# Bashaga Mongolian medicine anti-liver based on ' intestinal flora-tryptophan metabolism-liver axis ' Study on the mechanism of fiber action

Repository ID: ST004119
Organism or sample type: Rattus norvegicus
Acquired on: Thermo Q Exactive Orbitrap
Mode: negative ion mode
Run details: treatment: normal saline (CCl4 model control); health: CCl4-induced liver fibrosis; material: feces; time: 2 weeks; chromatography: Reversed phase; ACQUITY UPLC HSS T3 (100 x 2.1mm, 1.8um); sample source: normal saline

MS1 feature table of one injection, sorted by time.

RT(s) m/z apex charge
99 290.854 2.5e4 -
99 165.908 2.3e4 -
99 174.933 2.3e4 -
102 187.941 1.2e5 -
102 224.908 1.0e5 -
102 216.881 9.9e4 -
102 177.844 7.7e4 -
102 104.927 7.3e4 -
102 214.892 5.7e4 -
102 259.835 5.5e4 -
102 233.856 5.5e4 -
102 233.879 5.1e4 -
102 291.884 4.4e4 -
102 172.863 3.6e4 -
102 220.873 3.4e4 -
102 222.874 3.3e4 -
102 246.886 3.0e4 -
102 189.870 2.9e4 -
102 311.852 2.3e4 -
102 186.933 2.2e4 -
102 205.902 1.9e4 -
102 217.915 1.6e4 -
102 205.923 1.6e4 -
102 215.875 1.4e4 -
104 190.928 3.2e5 -
104 102.947 1.1e5 -
104 232.939 8.6e4 -
104 196.884 8.4e4 -
104 291.989 6.7e4 -
104 242.887 6.3e4 -
104 250.846 3.1e4 -
104 281.960 3.0e4 -
104 295.843 2.9e4 -
104 216.966 2.5e4 -
104 190.014 2.4e4 -
104 308.979 2.3e4 -
104 188.948 2.0e4 -
104 304.869 1.8e4 -
106 317.937 1.0e5 -
106 185.892 2.7e4 -
106 227.894 2.4e4 -
108 321.083 9.3e4 -
108 251.005 6.7e4 -
108 115.002 6.2e4 -
108 188.912 4.7e4 -
108 197.889 4.3e4 -
108 196.926 4.3e4 -
108 320.886 3.9e4 -
108 142.875 3.8e4 -
108 229.916 3.5e4 -
108 183.876 3.5e4 -
108 215.926 3.0e4 -
108 221.902 2.8e4 -
108 247.899 2.2e4 -
108 194.924 2.1e4 -
108 191.846 1.8e4 -
110 103.919 2.3e5 -
110 307.856 1.9e5 -
110 247.892 1.3e5 -
110 215.868 1.2e5 -
110 234.856 1.0e5 -
110 206.860 8.2e4 -
110 189.865 7.2e4 -
110 303.072 7.2e4 -
110 303.939 7.1e4 -
110 319.934 6.8e4 -
110 269.906 6.1e4 -
110 119.906 5.4e4 -
110 159.893 5.1e4 -
110 286.897 4.8e4 -
110 248.922 4.7e4 -
110 303.887 4.6e4 -
110 156.894 4.3e4 -
110 297.827 4.1e4 -
110 200.858 3.8e4 -
110 246.864 3.6e4 -
110 206.824 3.5e4 -
110 105.935 3.5e4 -
110 187.904 3.3e4 -
110 205.935 3.2e4 -
110 280.869 3.2e4 -
110 218.853 3.0e4 -
110 170.941 3.0e4 -
110 114.950 3.0e4 -
110 378.779 2.8e4 -
110 192.958 2.8e4 -
110 256.846 2.6e4 -
110 153.022 2.5e4 -
110 184.914 2.4e4 -
110 174.841 2.3e4 -
110 348.859 2.3e4 -
110 120.898 2.2e4 -
110 239.077 2.2e4 -
110 221.875 2.1e4 -
110 259.856 2.1e4 -
110 159.918 2.0e4 -
110 162.920 1.8e4 -
110 333.781 1.7e4 -
110 251.852 1.5e4 -
112 301.942 1.2e5 -
112 362.876 6.8e4 1
112 328.961 5.1e4 -
112 176.034 4.1e4 -
112 231.894 3.9e4 -
112 187.873 3.9e4 -
112 118.997 2.8e4 -
112 244.885 2.7e4 -
112 180.931 2.1e4 -
112 388.800 1.9e4 -
112 370.790 1.8e4 -
112 305.840 1.7e4 -
112 138.889 1.5e4 -
114 146.045 2.0e5 -
114 217.083 1.1e5 -
114 205.915 7.3e4 -
114 217.854 5.3e4 -
114 263.866 3.6e4 -
114 233.843 3.0e4 -
114 245.971 3.0e4 -
114 270.911 2.7e4 -
114 321.999 2.7e4 -
114 314.968 2.6e4 -
114 145.923 2.6e4 -
114 188.932 2.5e4 -
114 185.925 2.3e4 -
114 355.980 2.3e4 -
114 322.045 2.1e4 -
114 236.929 1.9e4 -
114 158.870 1.8e4 -
116 172.061 3.5e5 -
116 161.913 3.1e5 -
116 205.839 3.0e5 -
116 176.836 3.0e5 -
116 276.868 2.9e5 -
116 226.824 2.9e5 -
116 216.853 2.7e5 -
116 178.833 2.7e5 -
116 207.836 2.6e5 -
116 322.114 2.6e5 1
116 191.946 1.5e5 -
116 240.902 1.4e5 -
116 225.926 1.4e5 -
116 232.858 1.4e5 -
116 157.862 1.4e5 -
116 259.878 1.4e5 -
116 231.882 1.3e5 -
116 127.869 1.2e5 -
116 203.855 1.2e5 -
116 173.925 1.2e5 -
116 163.928 1.1e5 -
116 204.863 1.1e5 -
116 253.843 9.7e4 -
116 262.002 9.4e4 -
116 203.845 9.4e4 -
116 163.896 9.4e4 -
116 324.846 8.2e4 -
116 209.833 8.1e4 -
116 217.865 8.0e4 -
116 213.916 7.9e4 -
116 163.846 7.7e4 -
116 180.830 7.7e4 -
116 159.859 7.0e4 -
116 112.984 6.7e4 -
116 220.834 6.0e4 -
116 258.902 5.8e4 -
116 241.911 5.7e4 -
116 244.897 5.1e4 -
116 219.845 4.5e4 -
116 180.918 4.5e4 -
116 136.909 4.5e4 -
116 260.994 4.1e4 -
116 178.915 4.1e4 -
116 278.992 3.9e4 -
116 326.846 3.8e4 -
116 162.913 3.7e4 -
116 336.859 3.5e4 -
116 198.808 3.4e4 -
116 209.918 3.3e4 -
116 214.859 2.7e4 -
116 181.838 2.7e4 -
116 186.855 2.6e4 -
116 305.861 2.5e4 -
116 174.863 2.5e4 -
116 243.790 2.4e4 -
116 244.094 2.4e4 -
116 146.024 2.2e4 -
116 160.024 2.2e4 -
116 267.807 2.0e4 -
116 196.811 1.9e4 -
116 299.730 1.5e4 -
118 350.109 2.6e5 1
118 244.046 1.7e5 -
118 337.994 6.9e4 -
118 129.935 6.4e4 -
118 344.956 5.7e4 -
118 182.045 3.5e4 -
118 165.894 3.3e4 -
118 308.864 2.9e4 -
118 123.008 2.5e4 -
118 125.898 2.4e4 -
